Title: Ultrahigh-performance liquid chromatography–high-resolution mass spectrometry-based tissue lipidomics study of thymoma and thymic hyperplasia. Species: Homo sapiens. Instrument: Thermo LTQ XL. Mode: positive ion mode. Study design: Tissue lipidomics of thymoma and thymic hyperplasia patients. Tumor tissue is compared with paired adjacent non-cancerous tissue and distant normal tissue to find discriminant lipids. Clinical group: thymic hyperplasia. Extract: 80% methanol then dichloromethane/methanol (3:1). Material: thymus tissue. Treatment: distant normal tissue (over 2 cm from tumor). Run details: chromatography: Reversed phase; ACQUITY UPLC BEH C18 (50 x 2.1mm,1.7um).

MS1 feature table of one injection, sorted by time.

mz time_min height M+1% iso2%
487.204 1.86 4.8e3 - -
480.424 1.86 4.5e3 - -
500.386 1.86 3.2e3 - -
429.238 1.86 3.0e3 - -
413.264 1.86 2.9e3 - -
522.202 1.88 2.4e4 20 16
550.233 1.89 3.2e3 - -
115.122 1.91 6.2e4 - -
549.414 1.91 2.6e4 62 -
1080.795 1.91 6.8e3 50 -
112.075 1.91 6.5e3 - -
484.397 1.95 8.4e3 21 -
436.397 1.95 5.2e3 - -
198.745 1.95 3.6e3 - -
456.367 1.95 3.6e3 - -
527.401 1.97 2.0e4 48 -
367.335 1.97 1.3e4 20 -
1036.768 1.97 8.9e3 67 28
416.372 1.97 6.1e3 - -
142.026 1.97 3.2e3 - -
132.101 1.99 6.8e4 - -
122.096 1.99 6.6e3 - -
850.613 1.99 4.9e3 54 -
388.340 1.99 4.0e3 - -
860.599 1.99 3.6e3 65 -
371.314 1.99 3.3e3 - -
747.588 2.01 8.8e3 45 -
858.582 2.01 5.4e3 - -
857.550 2.01 5.1e3 - -
401.339 2.01 4.7e3 - -
381.296 2.01 4.4e3 - -
801.574 2.01 3.4e3 - -
430.368 2.01 3.1e3 - -
429.278 2.03 6.9e4 14 -
741.580 2.03 6.0e4 36 6
489.335 2.03 3.5e4 17 -
742.634 2.03 3.3e4 41 8
376.341 2.03 2.7e4 12 -
814.556 2.03 1.5e4 48 -
505.388 2.03 1.4e4 54 -
992.742 2.03 1.1e4 62 17
443.266 2.03 8.7e3 23 -
475.282 2.03 7.4e3 - -
763.562 2.03 6.9e3 41 -
809.566 2.03 4.3e3 - -
236.167 2.03 3.1e3 - -
769.668 2.05 1.9e4 - -
563.256 2.05 1.2e4 25 -
497.264 2.05 5.3e3 35 -
788.675 2.05 4.4e3 48 -
605.303 2.05 4.2e3 29 -
359.314 2.05 3.3e3 - -
840.571 2.05 2.9e3 56 -
196.868 2.06 5.4e3 - -
632.452 2.06 3.4e3 - -
392.372 2.06 3.0e3 - -
478.387 2.08 7.4e3 37 -
856.567 2.08 7.0e3 53 -
948.716 2.10 1.1e4 43 13
540.423 2.10 5.9e3 34 -
504.404 2.10 5.7e3 25 -
115.122 2.12 7.0e4 - -
132.101 2.12 6.7e4 - -
506.418 2.12 1.4e4 35 -
483.375 2.12 1.3e4 39 -
524.429 2.12 8.1e3 34 -
479.371 2.12 5.3e3 - -
770.482 2.12 3.0e3 54 -
460.322 2.14 4.2e3 - -
184.073 2.16 9.0e3 - -
516.385 2.18 1.8e4 28 -
904.690 2.18 1.3e4 45 11
325.320 2.20 7.1e3 21 -
478.176 2.20 3.5e3 - -
111.091 2.22 6.4e4 - -
860.664 2.24 1.3e4 54 14
144.101 2.26 1.0e4 - -
622.442 2.26 3.8e3 - -
278.247 2.27 7.5e3 12 -
431.177 2.27 4.1e3 - -
186.148 2.27 3.4e3 - -
538.143 2.31 4.2e4 28 14
566.174 2.31 1.2e4 31 28
290.284 2.31 3.3e3 - -
129.102 2.31 3.1e3 - -
816.638 2.33 1.7e4 34 7
212.149 2.33 6.8e3 - -
273.493 2.33 3.2e3 - -
146.117 2.33 3.0e3 - -
159.149 2.35 7.9e3 - -
814.520 2.35 4.0e3 41 -
381.277 2.35 3.9e3 - -
382.285 2.37 3.5e4 16 -
534.369 2.37 4.6e3 33 -
504.358 2.37 3.3e3 - -
772.612 2.39 1.2e4 48 -
145.169 2.41 4.6e4 - -
111.091 2.45 6.6e4 - -
702.211 2.45 2.7e4 54 27
730.242 2.45 1.9e4 51 28
